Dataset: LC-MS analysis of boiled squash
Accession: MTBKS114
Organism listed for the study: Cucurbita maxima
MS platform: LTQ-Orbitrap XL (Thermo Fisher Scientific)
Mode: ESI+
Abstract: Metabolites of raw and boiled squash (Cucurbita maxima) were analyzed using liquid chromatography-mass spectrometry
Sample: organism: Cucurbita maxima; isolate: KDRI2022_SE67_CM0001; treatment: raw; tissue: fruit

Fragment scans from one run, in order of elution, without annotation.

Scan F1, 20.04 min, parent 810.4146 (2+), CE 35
m/z,Intensität (%)
736.759,100
680.506,30
679.771,30
1164.476,20
736.136,19
787.909,11
1165.497,11
1221.488,10
665.912,9
1065.447,9
722.394,8
666.546,8
788.613,8
723.065,8
1222.448,5
728.091,5
994.455,4
793.430,4
1066.491,4
1166.415,4
794.134,3
792.830,3

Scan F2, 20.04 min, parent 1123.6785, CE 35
m/z,Intensität (%)
1065.577,100
1105.565,24
994.562,7
1037.525,4
863.450,3
1095.529,3

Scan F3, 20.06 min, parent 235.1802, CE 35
m/z,Intensität (%)
86.037,100
87.056,6

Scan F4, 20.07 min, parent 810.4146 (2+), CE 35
m/z,Intensität (%)
736.559,100
680.043,51
1164.469,18
788.119,14
1165.533,10
737.495,9
665.866,8
722.422,8
1221.578,8
1065.398,7
681.020,7
666.574,6
723.114,6
1066.416,5
1222.502,5
793.435,4
728.208,4
994.355,3
792.768,3

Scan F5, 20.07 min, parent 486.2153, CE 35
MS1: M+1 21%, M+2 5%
m/z,Intensität (%)
468.191,100
450.164,36
379.133,25
451.061,23
469.103,21
347.181,5
361.198,4

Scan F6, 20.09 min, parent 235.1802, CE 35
m/z,Intensität (%)
86.069,100
87.030,6

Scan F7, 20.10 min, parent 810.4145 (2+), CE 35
m/z,Intensität (%)
736.378,100
737.039,70
679.782,43
680.454,39
1164.452,29
722.658,21
666.073,20
787.851,16
1165.484,15
1065.474,14
788.661,12
1221.499,11
793.138,10
1222.542,7
727.654,7
1066.457,6
723.493,5
994.335,5
308.306,5
794.075,5
681.487,4
995.309,4
1166.497,4
738.013,4
1223.472,3
456.125,3

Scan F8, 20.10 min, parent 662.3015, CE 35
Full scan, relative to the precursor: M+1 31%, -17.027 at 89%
m/z,Intensität (%)
512.211,100
533.217,96
644.452,80
648.603,75
378.351,73
398.170,49
499.943,47
566.384,42
322.234,34
629.858,34
280.291,27
495.383,22
406.265,21
448.268,17

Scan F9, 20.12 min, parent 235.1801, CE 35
m/z,Intensität (%)
86.040,100
87.123,5

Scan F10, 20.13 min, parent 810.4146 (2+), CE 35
m/z,Intensität (%)
736.343,100
737.035,63
679.826,45
680.456,36
1164.453,27
722.770,24
787.927,16
1165.493,16
665.827,14
1065.433,11
1221.482,11
666.539,10
788.626,10
793.582,9
1222.497,8
727.636,8
994.474,7
1066.583,6
1166.510,5
308.216,4
792.781,4
995.411,3

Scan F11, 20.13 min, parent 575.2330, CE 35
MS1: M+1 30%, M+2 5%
m/z,Intensität (%)
413.083,100
233.047,96
215.156,66
205.186,48
395.177,46
251.243,42
187.108,33
191.133,22
173.147,17
189.226,17
209.132,15
377.160,14
397.185,10
359.132,9
269.105,8
177.190,8
341.166,7
217.211,7
197.152,6
283.182,6
169.183,5
323.081,5
223.110,5
299.121,4
207.136,4
179.142,4
317.175,3
163.092,3

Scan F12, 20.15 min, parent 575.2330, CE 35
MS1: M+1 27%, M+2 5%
m/z,Intensität (%)
413.050,100
233.047,76
215.063,51
250.978,50
395.099,45
205.037,39
187.112,26
191.129,14
189.091,12
377.208,12
173.080,12
209.171,11
359.122,7
268.988,7
414.094,7
217.135,7
177.183,6
197.062,6
397.216,6
234.008,5
216.110,5
283.091,4
396.230,4
206.060,4
341.169,4
235.109,3
207.181,3
169.106,3

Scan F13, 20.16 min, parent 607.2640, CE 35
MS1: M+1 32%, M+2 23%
m/z,Intensität (%)
448.252,100
397.229,100
398.254,24
577.264,24
449.206,21
195.130,19
365.221,14
368.176,13
436.174,12
395.293,10
236.154,9
578.271,7
366.320,5
592.258,4
434.154,3

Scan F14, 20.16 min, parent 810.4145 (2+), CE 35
m/z,Intensität (%)
736.329,100
679.896,65
1164.469,29
787.980,22
736.972,18
665.834,16
722.367,15
1221.474,13
1065.385,13
1165.558,8
793.603,8
801.574,7
994.433,6
792.765,6
727.592,4
722.994,4
1222.613,4
666.477,4
1066.536,3
538.197,3

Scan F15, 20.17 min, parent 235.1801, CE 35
m/z,Intensität (%)
86.055,100
87.063,6

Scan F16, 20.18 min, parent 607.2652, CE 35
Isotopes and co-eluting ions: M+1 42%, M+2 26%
m/z,Intensität (%)
397.307,100
448.177,98
449.198,25
577.274,24
398.379,22
195.096,18
436.045,15
368.176,14
365.253,14
395.242,10
236.157,9
578.359,8
366.259,4
592.234,3

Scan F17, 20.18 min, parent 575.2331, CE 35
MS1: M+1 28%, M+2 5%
m/z,Intensität (%)
413.122,100
233.054,54
215.082,42
251.014,38
205.115,35
395.108,30
187.181,19
191.080,12
377.187,11
173.097,11
209.087,10
189.200,9
397.189,5
177.112,5
341.293,5
414.119,4
359.240,4
217.214,4
283.176,4
323.039,4
197.120,4
269.281,3

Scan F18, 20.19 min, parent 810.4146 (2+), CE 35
m/z,Intensität (%)
736.450,100
679.928,53
1164.433,23
787.976,18
722.554,15
1221.466,11
1065.471,11
665.817,10
1165.556,7
801.668,6
994.342,5
792.871,5
793.656,5
666.425,4
728.074,4
1222.531,3

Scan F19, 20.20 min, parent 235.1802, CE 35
m/z,Intensität (%)
86.044,100
87.067,6

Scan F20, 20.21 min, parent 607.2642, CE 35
m/z,Intensität (%)
397.231,100
448.216,97
398.285,23
577.296,23
449.253,22
195.100,17
436.153,13
365.238,12
368.220,10
395.258,9
236.148,8
578.378,8
366.231,4
224.203,3

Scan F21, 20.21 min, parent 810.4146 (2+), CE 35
m/z,Intensität (%)
736.283,100
737.021,92
679.758,51
680.378,34
1164.431,30
788.055,28
1165.525,22
665.827,18
681.045,16
1221.547,15
722.450,12
666.543,12
1065.416,12
723.103,11
793.224,10
1222.584,8
727.543,7
794.064,6
1066.392,6
1166.442,6
994.357,6
789.128,5
308.116,4
538.258,4
728.568,4
439.144,3
780.096,3
738.040,3

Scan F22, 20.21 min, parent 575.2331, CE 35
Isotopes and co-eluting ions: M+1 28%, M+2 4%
m/z,Intensität (%)
413.117,100
233.050,53
215.069,39
251.125,32
395.180,28
205.136,27
187.140,21
191.066,12
377.231,11
173.155,11
209.056,10
189.190,7
397.168,7
177.189,7
269.115,6
359.110,5
197.113,5
217.149,4
323.096,3

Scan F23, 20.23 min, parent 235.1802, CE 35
m/z,Intensität (%)
86.054,100
87.015,5

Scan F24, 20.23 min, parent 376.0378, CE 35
m/z,Intensität (%)
307.978,100
308.966,5

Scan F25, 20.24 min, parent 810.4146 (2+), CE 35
m/z,Intensität (%)
736.285,100
680.035,90
736.904,66
1164.449,30
788.077,24
737.536,24
1165.495,20
723.026,15
680.961,15
665.840,14
1221.494,13
1065.457,13
793.650,12
1222.492,12
666.607,12
722.306,11
789.082,8
727.733,7
1066.414,7
994.366,6
1166.538,6
538.234,4
308.224,4
792.768,4
456.169,3
1358.660,3

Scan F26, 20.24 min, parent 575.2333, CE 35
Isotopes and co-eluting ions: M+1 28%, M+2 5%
m/z,Intensität (%)
413.107,100
233.105,53
251.132,36
215.060,35
205.178,25
395.200,22
187.169,17
191.092,11
173.015,10
377.071,9
209.017,8
269.013,6
359.084,5
189.114,5
197.166,5
397.318,5
217.152,4
177.117,4
341.079,4
255.061,3

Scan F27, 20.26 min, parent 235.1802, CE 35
m/z,Intensität (%)
86.032,100
87.047,5

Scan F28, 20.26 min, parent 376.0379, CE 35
m/z,Intensität (%)
307.922,100
308.956,6

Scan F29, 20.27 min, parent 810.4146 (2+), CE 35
m/z,Intensität (%)
736.515,100
679.855,33
680.552,25
1164.467,19
788.040,15
666.051,14
737.453,13
1165.469,11
1221.427,9
1065.516,9
722.345,7
1222.502,6
722.996,6
727.706,5
793.333,4
1166.497,4
994.415,4
794.014,3
1066.442,3
666.878,3

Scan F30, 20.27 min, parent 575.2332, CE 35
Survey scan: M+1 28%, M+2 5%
m/z,Intensität (%)
413.163,100
233.141,41
215.119,28
251.050,26
205.141,22
395.183,19
187.089,16
191.065,11
377.209,10
209.165,10
173.181,9
359.268,6
269.173,6
189.241,6
397.256,4
197.193,3

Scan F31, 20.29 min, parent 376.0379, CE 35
m/z,Intensität (%)
307.938,100
308.975,5

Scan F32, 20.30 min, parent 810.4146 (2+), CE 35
m/z,Intensität (%)
736.388,100
680.043,78
737.022,71
1164.514,29
666.111,21
722.589,19
788.540,17
1165.560,15
787.716,14
1065.402,12
680.920,12
1221.502,11
793.134,10
1222.446,9
1066.454,7
994.431,7
728.113,6
793.915,4
308.185,4
723.511,4
1166.655,4
671.167,4
667.003,3

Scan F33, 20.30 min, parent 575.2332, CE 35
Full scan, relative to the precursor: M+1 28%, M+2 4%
m/z,Intensität (%)
413.208,100
233.212,40
215.103,33
251.055,29
205.114,23
187.092,17
395.160,16
377.171,10
173.187,9
191.013,8
209.117,8
366.287,6
412.499,6
365.210,6
269.051,6
359.138,5
189.137,5
397.197,5
341.192,4
177.111,4
197.049,3

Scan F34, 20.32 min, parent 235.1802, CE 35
m/z,Intensität (%)
86.022,100
87.051,4

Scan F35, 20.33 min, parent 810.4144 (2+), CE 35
m/z,Intensität (%)
736.553,100
680.071,54
1164.530,18
737.447,14
1165.471,11
787.810,10
788.529,10
1065.477,10
665.822,9
722.355,9
681.025,9
723.160,9
666.584,9
1221.445,8
793.662,7
1222.545,6
1066.453,5
727.979,5
679.454,4
994.313,4
1166.552,3
308.154,3

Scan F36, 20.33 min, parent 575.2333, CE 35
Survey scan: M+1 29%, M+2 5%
m/z,Intensität (%)
413.180,100
233.088,48
215.161,28
251.123,27
205.130,22
395.118,15
187.168,14
173.138,8
377.173,7
366.050,7
365.108,7
209.095,7
269.103,6
191.153,5
189.212,4
177.086,4
359.136,3

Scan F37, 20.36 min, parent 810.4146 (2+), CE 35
m/z,Intensität (%)
736.556,100
679.828,35
680.533,23
1164.478,20
737.480,15
666.046,15
722.566,13
1165.463,13
787.830,10
1065.372,9
788.543,9
1221.482,8
793.120,7
727.761,5
1222.567,5
1066.446,5
994.430,4
308.312,3

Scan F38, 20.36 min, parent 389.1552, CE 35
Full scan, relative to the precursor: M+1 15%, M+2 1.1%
m/z,Intensität (%)
209.944,100
166.013,61
371.141,26
371.796,25
208.098,12
207.097,12
227.183,11
226.120,9
120.155,7
370.107,4
225.170,3

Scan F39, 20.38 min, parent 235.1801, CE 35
m/z,Intensität (%)
86.039,100
87.051,6

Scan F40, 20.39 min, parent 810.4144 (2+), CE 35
m/z,Intensität (%)
736.268,100
737.007,95
679.767,57
680.394,42
1164.463,34
722.630,22
1165.470,22
788.536,18
793.459,16
1065.469,15
787.807,15
665.795,14
681.026,12
1222.440,10
666.565,10
1221.437,10
994.443,10
1066.478,7
308.150,7
727.697,7
1166.570,6
995.410,4
723.491,4
728.474,4
439.083,4
456.221,3
801.652,3
1223.597,3

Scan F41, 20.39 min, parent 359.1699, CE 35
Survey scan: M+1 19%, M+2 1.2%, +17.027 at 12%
m/z,Intensität (%)
197.146,100
179.199,5

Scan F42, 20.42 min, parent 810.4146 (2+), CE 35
m/z,Intensität (%)
736.351,100
737.067,76
679.992,72
1164.485,29
666.129,21
1165.569,16
788.563,16
787.769,14
1065.398,14
722.358,12
681.009,11
793.198,11
1221.465,11
723.064,11
727.629,7
1066.465,7
994.383,7
1222.529,6
308.178,4
1166.584,4
794.141,4
667.056,4
995.540,4

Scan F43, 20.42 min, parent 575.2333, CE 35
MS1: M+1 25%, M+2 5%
m/z,Intensität (%)
413.097,100
233.143,31
215.138,22
251.027,20
395.064,17
205.076,15
187.140,12
209.162,9
377.206,7
173.180,6
191.119,6
557.249,5
269.069,5
359.058,5
189.079,4
397.278,3

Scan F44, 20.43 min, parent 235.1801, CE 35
m/z,Intensität (%)
86.024,100
87.042,5

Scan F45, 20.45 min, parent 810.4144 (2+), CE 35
m/z,Intensität (%)
736.372,100
680.071,86
737.058,76
1164.495,29
1165.487,17
787.833,15
788.696,14
1065.445,14
1221.399,13
793.733,13
722.344,13
665.846,12
1222.500,11
666.600,11
727.833,11
723.087,10
681.043,9
994.372,7
1066.353,6
1166.521,6
308.177,5
538.242,4
792.826,4
995.420,4
456.182,3

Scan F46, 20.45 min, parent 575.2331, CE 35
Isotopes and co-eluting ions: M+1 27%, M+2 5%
m/z,Intensität (%)
413.163,100
233.212,30
215.169,23
251.041,21
395.184,14
205.156,14
187.035,10
377.249,8
209.162,7
191.126,6
217.133,5
359.319,5
269.178,4
323.182,3

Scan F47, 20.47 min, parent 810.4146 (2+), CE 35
m/z,Intensität (%)
736.550,100
680.070,48
1164.499,19
666.030,15
737.439,14
722.632,14
787.822,11
788.628,9
1165.548,9
1221.429,9
793.182,9
1065.421,8
680.910,7
1222.510,5
794.072,4
1066.448,4
727.621,4
994.426,4
1166.448,3

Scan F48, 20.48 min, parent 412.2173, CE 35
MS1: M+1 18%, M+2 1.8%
m/z,Intensität (%)
294.955,100
262.982,50
258.954,42
277.014,17
233.006,15
163.027,11
216.920,11
240.975,10
215.126,9
258.316,9
245.056,7
144.972,6
126.974,4
197.060,3
280.139,3
227.136,3

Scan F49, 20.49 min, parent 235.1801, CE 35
m/z,Intensität (%)
86.018,100
87.131,5

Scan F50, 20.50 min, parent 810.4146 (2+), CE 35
m/z,Intensität (%)
736.366,100
737.027,84
680.545,51
679.740,50
1164.494,31
788.051,25
1165.493,21
722.618,20
666.559,15
665.910,15
1065.409,14
1221.457,14
793.547,10
1222.503,8
727.898,8
1066.559,7
994.408,7
788.947,6
1166.572,6
792.940,5
308.233,5
723.553,4
456.259,4
538.283,3
728.691,3
737.937,3

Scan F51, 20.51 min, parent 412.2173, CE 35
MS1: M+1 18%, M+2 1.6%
m/z,Intensität (%)
294.837,100
262.994,51
258.973,39
276.877,15
233.156,14
162.960,12
241.046,10
217.066,9
215.101,8
245.127,8
144.951,7
127.054,4
197.121,4
139.071,4
227.211,3
222.961,3
